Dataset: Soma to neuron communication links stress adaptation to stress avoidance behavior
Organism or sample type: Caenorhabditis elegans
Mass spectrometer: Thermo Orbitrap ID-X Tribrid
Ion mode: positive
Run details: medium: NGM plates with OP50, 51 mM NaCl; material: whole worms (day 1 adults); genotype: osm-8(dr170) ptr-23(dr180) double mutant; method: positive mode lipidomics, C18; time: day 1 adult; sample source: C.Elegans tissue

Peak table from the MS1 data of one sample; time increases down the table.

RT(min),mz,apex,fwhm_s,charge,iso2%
2.65,258.2790,2.7e5,11,-,-
2.65,600.4681,1.6e5,26,-,-
2.67,284.3311,3.2e5,11,-,-
2.67,432.2954,2.7e5,62,-,-
2.67,684.3866,2.4e5,23,-,-
2.67,556.4418,2.3e5,26,-,-
2.70,618.3762,9.0e5,26,1,-
2.70,546.3997,3.5e5,14,1,-
2.70,694.4075,2.6e5,18,1,-
2.70,450.3575,1.7e5,9,-,-
2.72,445.6359,7.5e5,15,3,-
2.72,306.2402,5.8e5,11,-,-
2.72,506.2868,5.0e5,8,1,-
2.72,1334.8935,4.1e5,15,1,34
2.72,564.2949,3.7e5,8,1,-
2.72,502.3737,3.1e5,15,-,-
2.72,418.2798,2.3e5,257,-,-
2.72,1140.6426,2.0e5,6,-,-
2.72,592.3267,2.0e5,8,-,-
2.72,390.2122,2.0e5,146,-,-
2.72,515.3838,1.7e5,9,-,-
2.72,376.2691,1.6e5,62,-,-
2.75,1165.7466,1.5e6,15,1,25
2.75,346.2739,6.9e5,8,-,-
2.75,662.4027,5.2e5,17,1,-
2.75,389.2537,4.6e5,8,3,-
2.75,570.8248,4.3e5,8,2,-
2.75,700.4179,3.0e5,20,1,-
2.75,374.2536,2.6e5,61,-,-
2.75,385.1832,2.0e5,117,-,-
2.75,397.1832,1.6e5,112,-,-
2.78,512.4155,3.4e5,21,1,-
2.78,468.3892,2.9e5,26,-,-
2.78,488.2742,2.2e5,11,-,-
2.80,325.2736,5.6e5,8,-,-
2.80,709.4269,1.8e5,33,-,-
2.83,644.3922,8.1e5,26,-,-
2.83,424.3632,3.1e5,23,-,-
2.83,568.3369,2.9e5,12,1,-
2.83,458.3474,2.2e5,17,-,-
2.83,764.4327,2.1e5,9,-,-
2.83,508.3139,2.0e5,12,-,-
2.83,380.3369,1.9e5,30,-,-
2.83,908.6203,1.8e5,8,-,-
2.83,297.2787,1.8e5,32,-,-
2.83,369.2268,1.7e5,144,-,-
2.85,530.3215,1.7e6,8,1,-
2.85,594.3762,3.5e5,14,-,-
2.85,660.3867,2.8e5,32,1,-
2.85,363.3105,1.7e5,35,-,-
2.85,714.4338,1.6e5,15,-,-
2.88,786.5030,6.7e5,11,1,-
2.88,592.3600,3.5e5,17,1,-
2.88,608.3931,2.4e5,14,1,-
2.90,400.3420,1.2e6,8,1,-
2.90,393.7550,3.0e5,9,-,-
2.90,307.2630,2.9e5,30,1,-
2.90,327.3369,2.0e5,8,-,-
2.90,414.3212,1.8e5,53,-,-
2.90,624.3869,1.7e5,18,-,-
2.93,309.2787,6.3e5,30,1,-
2.93,272.2583,6.1e5,11,-,-
2.93,708.4235,4.2e5,32,-,-
2.93,732.4229,2.0e5,18,1,-
2.95,322.2739,1.2e6,12,1,-
2.95,402.3576,7.7e5,11,1,-
2.95,694.4286,6.0e5,12,1,-
2.95,457.3998,4.0e5,9,-,-
2.95,610.3709,2.8e5,14,1,-
2.95,710.4226,2.7e5,12,-,-
2.95,447.3100,2.1e5,20,-,-
2.95,290.1961,1.9e5,59,-,-
2.98,636.3867,9.5e5,8,1,-
2.98,645.3954,3.2e5,26,-,-
2.98,372.3471,2.5e5,12,-,-
2.98,413.3047,2.4e5,12,-,-
2.98,275.2580,2.2e5,21,-,-
3.00,602.3507,1.7e6,17,1,8
3.00,615.3461,6.6e5,17,1,-
3.00,492.3242,5.5e5,6,-,-
3.00,746.4398,3.6e5,15,1,-
3.00,423.2197,3.2e5,15,-,-
3.00,319.2842,3.0e5,21,-,-
3.00,475.2971,2.9e5,6,-,-
3.00,431.3151,2.6e5,17,-,-
3.00,494.3234,1.9e5,6,-,-
3.03,606.3762,1.9e6,17,1,-
3.03,732.4444,3.4e5,12,1,59
3.03,579.2746,3.1e5,18,1,-
3.05,557.2927,4.5e5,17,1,-
3.05,1334.8935,4.2e5,15,1,27
3.05,703.9561,3.9e5,12,-,-
3.05,534.3543,2.1e5,11,-,-
3.05,419.3151,2.0e5,8,-,-
3.05,425.2145,1.5e5,111,-,-
3.08,668.9536,5.3e5,17,-,-
3.08,392.2278,4.8e5,150,-,-
3.08,494.2867,2.7e5,6,-,-
3.08,916.5174,1.6e5,55,-,-
3.10,332.2067,3.2e5,147,-,-
3.10,429.2996,2.3e5,18,-,-
3.10,626.3817,1.6e5,8,-,-
3.13,482.4050,5.9e5,26,-,-
3.13,670.4077,4.8e5,27,1,-
3.13,787.5261,4.6e5,14,2,-
3.13,389.2537,4.5e5,12,3,-
3.13,525.3532,3.7e5,15,3,-
3.13,518.3214,2.6e5,6,-,-
3.15,676.4181,1.2e6,11,1,-
3.15,702.9529,9.7e5,12,2,-
3.15,468.9710,5.2e5,12,3,-
3.15,632.3920,4.6e5,29,1,-
3.15,1404.8987,2.8e5,12,1,47
3.15,281.2474,2.7e5,20,-,-
3.15,622.4087,2.5e5,20,1,-
3.15,270.2790,2.2e5,9,-,-
3.15,686.4022,1.9e5,26,-,-
3.18,298.2739,1.6e6,11,1,-
3.18,755.4687,3.8e5,9,-,-
3.20,502.2903,8.2e5,8,1,-
3.20,748.4559,2.2e5,17,-,-
3.20,575.3451,2.1e5,9,-,-
3.20,443.3343,1.7e5,14,-,-
3.20,522.3278,1.6e5,61,-,-
3.23,339.2892,1.6e6,8,1,-
3.23,684.4232,7.0e5,26,1,-
3.23,1008.7003,6.9e5,8,1,-
3.23,438.3787,6.1e5,29,-,-
3.23,466.2645,1.8e5,77,-,-
3.26,896.4633,1.0e6,6,1,-
3.26,608.3927,7.2e5,11,-,-
3.26,1018.5815,2.9e5,6,-,-
3.26,744.4440,2.3e5,17,-,-
3.26,919.5372,2.1e5,36,-,-
3.26,661.4272,2.1e5,21,-,-
3.28,1057.7908,1.5e6,6,1,-
3.28,1050.7471,1.3e6,6,1,-
3.28,587.4525,5.8e5,8,-,-
3.28,550.3747,2.8e5,9,-,-
3.28,696.4234,2.4e5,24,1,-
3.28,360.3624,2.2e5,9,-,-
3.28,580.4080,1.8e5,8,-,-
3.28,567.3550,1.8e5,8,-,-
3.28,478.2644,1.6e5,138,-,-
3.31,510.3554,6.1e5,9,-,-
3.31,594.3763,5.6e5,14,1,-
3.31,394.3525,4.4e5,21,-,-
3.31,758.4594,3.9e5,15,1,-
3.31,734.4594,3.2e5,12,-,-
3.31,527.3867,2.0e5,8,-,-
3.31,652.4186,1.7e5,11,-,-
3.33,414.3577,9.3e5,11,1,-
3.33,708.4444,5.5e5,12,1,-
3.33,650.4030,3.6e5,12,1,-
3.33,377.3260,2.7e5,21,-,-
3.36,786.5036,8.7e5,9,1,26
3.36,624.3869,7.6e5,11,1,-
3.36,648.3868,5.3e5,18,1,-
3.36,393.7550,2.3e5,11,-,-
3.38,463.1305,1.6e5,8,-,-
3.38,286.2740,1.6e5,9,-,-
3.41,702.4337,6.9e5,14,1,-
3.41,508.3394,3.4e5,8,-,-
3.41,393.3363,3.3e5,21,-,-
3.41,714.4341,3.2e5,12,-,-
3.41,642.3744,2.9e5,17,-,-
3.41,688.4180,2.8e5,15,1,-
3.41,770.4597,2.2e5,24,-,-
3.41,849.5111,1.5e5,21,-,-
3.43,658.4078,7.8e5,20,1,-
3.43,486.3461,4.2e5,5,-,-
3.43,502.2904,3.9e5,6,-,-
3.43,350.3264,2.5e5,21,-,-
3.43,564.3277,1.6e5,8,-,-
3.46,462.3788,1.3e6,11,1,-
3.46,434.3475,8.5e5,9,1,-
3.46,678.4331,6.4e5,6,1,-
3.46,333.2999,4.3e5,20,-,-
3.46,289.2736,3.9e5,17,-,-
3.46,310.2740,3.0e5,6,-,-
3.46,265.2526,2.9e5,9,-,-
3.46,367.2842,2.6e5,9,-,-
3.46,434.2746,2.5e5,23,-,-
3.46,410.3628,2.1e5,17,-,-
3.46,718.4654,2.1e5,9,-,-
3.46,363.2208,1.9e5,235,-,-
3.46,588.3770,1.7e5,21,-,-
3.48,617.3558,1.7e6,8,1,28
3.48,339.2892,1.1e6,9,-,-
3.48,506.3234,9.0e5,8,-,-
3.48,425.7747,4.6e5,8,-,-
3.48,746.9792,4.2e5,15,2,-
3.48,918.5333,3.8e5,44,-,-
3.48,739.9716,3.7e5,8,2,-
3.48,563.3463,2.2e5,11,-,-
3.48,323.2944,2.1e5,24,-,-
3.48,460.3631,2.1e5,9,-,-
3.48,816.4809,1.9e5,32,-,-
3.48,616.3604,1.8e5,8,-,-
3.48,920.5477,1.8e5,59,-,-
3.48,666.3971,1.6e5,14,-,-
3.48,498.6566,1.5e5,18,-,-
3.51,716.4493,1.0e6,8,1,-
3.51,548.3706,9.9e5,6,1,-
3.51,655.3979,6.9e5,6,2,-
3.51,710.4387,5.1e5,15,1,-
3.51,636.3866,3.6e5,12,-,-
3.51,324.2896,3.6e5,8,-,-
3.51,934.5282,3.5e5,32,1,-
3.51,848.5080,3.3e5,17,-,-
3.51,611.3777,2.6e5,6,-,-
3.51,882.5127,2.0e5,71,-,-
3.51,1323.8044,2.0e5,12,1,-
3.51,772.4548,1.8e5,8,-,-
3.51,253.1436,1.8e5,251,-,-
3.51,911.5464,1.6e5,41,-,-
3.53,589.3271,1.2e6,8,1,-
3.53,439.3892,1.2e6,6,1,-
3.53,415.3205,7.3e5,8,-,-
3.53,397.3100,5.3e5,8,-,-
3.53,926.5382,3.3e5,43,-,-
3.53,924.5218,3.2e5,24,1,-
3.53,662.9074,3.0e5,12,-,-
3.53,337.2737,3.0e5,26,-,-
3.53,622.4094,2.5e5,6,-,-
3.53,379.2158,2.3e5,184,-,-
3.53,658.5097,2.1e5,47,-,-
3.53,553.2554,2.0e5,6,-,-
3.53,694.4051,1.8e5,12,-,-
3.53,760.4750,1.7e5,11,-,-
3.53,555.0386,1.5e5,18,-,-
3.56,618.3777,8.1e5,12,1,-
3.56,796.9872,6.3e5,15,2,-
3.56,352.3210,5.2e5,8,-,-
3.56,311.2944,4.7e5,44,-,-
3.56,708.4444,4.4e5,8,-,-
3.56,786.4708,3.5e5,6,-,-
3.56,666.4347,3.5e5,9,-,-
3.56,531.6606,3.1e5,14,3,-
3.56,908.5280,2.8e5,81,1,-
3.56,451.3026,2.2e5,6,-,-
3.56,881.5599,2.2e5,17,2,-
3.56,455.3128,1.9e5,6,-,-
3.56,335.2944,1.9e5,15,-,-
3.56,398.3627,1.9e5,23,-,-
3.56,411.3103,1.8e5,11,-,-
3.56,736.4551,1.8e5,21,-,-
3.56,855.5213,1.7e5,30,-,-
3.56,762.4541,1.6e5,20,-,-
3.56,588.0430,1.5e5,12,-,-
3.58,712.4143,7.3e5,11,2,-
3.58,884.5278,6.1e5,35,1,-
3.58,888.5236,4.9e5,20,1,-
3.58,570.4575,4.9e5,43,1,-
3.58,900.5227,4.1e5,53,1,-
3.58,828.5023,3.6e5,30,1,-
3.58,746.4600,3.4e5,12,-,-
3.58,614.4837,3.3e5,50,-,-
3.58,910.5433,3.2e5,33,-,-
3.58,446.3474,3.1e5,9,-,-
3.58,1423.8212,3.0e5,6,-,-
3.58,426.3940,2.3e5,50,-,-
3.58,742.4652,2.0e5,27,-,-
3.58,870.5129,1.9e5,46,-,-
3.58,397.3310,1.8e5,74,-,-
3.58,792.4806,1.5e5,11,-,-
3.58,439.3809,1.5e5,35,-,-
3.61,664.4192,1.2e6,8,1,-
3.61,650.4027,1.1e6,8,1,-
3.61,608.3923,1.1e6,11,1,-
3.61,892.5323,9.8e5,43,1,-
3.61,894.5483,9.2e5,40,1,-
3.61,887.5470,5.1e5,37,-,-
3.61,748.4751,4.9e5,9,1,-
3.61,381.3361,3.0e5,33,-,-
3.61,407.3518,2.3e5,9,-,-
3.61,810.4919,2.2e5,35,-,-
3.61,844.4967,2.2e5,36,-,-
3.61,630.3761,2.2e5,18,-,-
3.61,552.3285,2.2e5,8,-,-
3.61,927.5410,2.1e5,18,1,-
3.61,788.4701,2.1e5,26,-,-
3.61,836.5076,1.9e5,24,-,-
3.61,337.3099,1.9e5,17,-,-
3.61,672.3858,1.7e5,8,-,-
3.61,774.4915,1.6e5,38,-,-
3.61,706.4284,1.6e5,21,-,-
3.61,732.4443,1.6e5,29,-,-
3.61,702.5356,1.5e5,33,-,-
3.64,874.5223,1.0e6,21,1,-
3.64,604.3606,6.1e5,9,1,-
3.64,903.5420,5.9e5,29,-,-
3.64,674.4391,4.9e5,27,-,-
3.64,867.5209,3.5e5,35,-,-
3.64,854.5182,3.2e5,30,-,-
3.64,465.0614,3.0e5,8,-,-
3.64,872.5050,2.9e5,20,1,-
3.64,846.5124,2.5e5,37,-,-
3.64,860.5274,2.3e5,29,1,-
3.64,456.4046,2.1e5,23,-,-
3.64,891.5440,1.9e5,37,-,-
3.66,540.0287,1.7e6,14,3,-
3.66,690.4337,1.3e6,9,1,-
3.66,844.5404,1.1e6,8,2,-
3.66,563.3639,1.1e6,6,3,-
3.66,484.3153,7.0e5,15,3,-
3.66,929.1152,5.5e5,8,2,-
3.66,526.4312,5.2e5,49,-,-
3.66,842.5172,4.7e5,35,1,-
3.66,724.4547,3.9e5,14,-,-
3.66,312.3624,3.7e5,6,-,-
3.66,636.4246,3.3e5,15,1,-
3.66,859.5531,2.9e5,52,-,-
3.66,824.5071,2.5e5,40,-,-
3.66,873.5330,2.3e5,35,-,-
3.66,379.3206,1.9e5,43,-,-
3.66,864.5218,1.7e5,29,-,-
3.66,674.4022,1.6e5,33,-,-
3.69,483.9810,1.7e6,14,-,-
3.69,868.5329,1.2e6,44,1,-
3.69,619.7463,5.1e5,11,3,-
3.69,812.5072,4.6e5,30,1,-
3.69,566.3445,3.0e5,14,-,-
3.69,726.9717,2.3e5,12,2,-
3.69,465.3120,2.3e5,8,-,-
3.69,622.3710,2.1e5,11,-,-
3.69,405.5242,1.9e5,15,-,-
3.69,852.5016,1.8e5,35,-,-
3.69,914.5386,1.8e5,18,-,-
3.71,902.5385,1.1e6,32,-,-
3.71,726.4708,9.2e5,15,1,-
3.71,850.5225,7.7e5,20,1,-
3.71,351.2892,6.8e5,17,1,-
3.71,904.5539,5.2e5,50,1,-
3.71,363.2376,3.0e5,14,-,-
3.71,405.2735,2.9e5,9,-,-
3.71,856.5111,2.8e5,12,-,-
3.71,744.4801,2.7e5,30,-,-
3.71,784.4755,2.7e5,23,-,-
3.71,948.5439,2.6e5,27,1,-
3.71,483.4083,2.2e5,52,-,-
3.71,950.5599,2.1e5,17,-,-
3.71,484.4358,2.0e5,55,-,-
3.71,802.4860,2.0e5,44,-,-
3.71,774.4687,1.7e5,17,-,-
3.71,368.3159,1.6e5,15,-,-
3.74,381.2997,1.7e6,8,-,-
3.74,695.3579,1.6e6,9,1,-
3.74,481.3133,1.4e6,8,-,-
3.74,890.5162,1.0e6,30,1,-
3.74,1318.6606,1.0e6,5,-,-
3.74,251.2368,7.9e5,12,1,-
3.74,710.3945,7.1e5,8,1,-
3.74,517.3842,5.6e5,8,-,-
3.74,399.3102,4.9e5,8,-,-
3.74,888.5608,4.9e5,43,-,-
3.74,772.4752,4.5e5,12,-,-
3.74,312.2896,4.5e5,8,-,-
3.74,754.4201,4.1e5,8,-,-
3.74,932.5489,3.8e5,21,1,-
3.74,502.3736,3.2e5,14,-,-
3.74,1043.1152,2.7e5,9,2,-
3.74,756.4805,2.6e5,18,-,-
3.74,325.3100,1.7e5,14,-,-
3.74,875.5487,1.6e5,27,-,-
3.76,495.3274,9.2e5,8,-,-
3.76,886.5436,8.6e5,40,-,-
3.76,736.4753,8.1e5,8,1,29
3.76,622.4088,6.7e5,8,-,-
3.76,448.3417,4.2e5,6,-,-
3.76,872.5291,3.9e5,35,-,-
3.76,353.3049,3.4e5,21,-,-
3.76,881.5601,3.3e5,11,-,-
3.76,396.3471,2.6e5,18,-,-
3.76,750.4703,2.5e5,23,-,-
3.76,818.5178,2.4e5,29,-,-
3.76,428.3367,2.3e5,9,-,-
3.76,438.3936,2.2e5,32,-,-
3.76,860.4904,2.0e5,37,-,-
3.76,694.4283,1.8e5,14,-,-
3.76,848.5284,1.8e5,49,-,-
3.76,934.5634,1.5e5,17,-,-
3.76,930.5342,1.5e5,12,-,-
3.79,492.3682,1.5e6,8,1,-
3.79,320.2583,1.2e6,6,-,-
3.79,558.3527,1.1e6,6,-,-
3.79,283.2630,1.0e6,8,-,-
3.79,315.2528,9.4e5,6,-,-
3.79,698.4386,8.1e5,15,1,-
3.79,638.4026,7.7e5,6,1,-
3.79,469.2923,7.7e5,8,1,-
3.79,464.3368,6.9e5,6,-,-
3.79,866.5173,6.3e5,43,-,-
3.79,722.4600,6.3e5,8,1,-
3.79,505.3636,4.6e5,6,-,-
3.79,265.2524,3.0e5,6,-,-
3.79,728.4497,2.4e5,26,-,-
3.79,786.4913,2.4e5,35,-,-
3.81,876.5393,8.6e5,32,1,-
3.81,830.5178,7.0e5,43,-,-
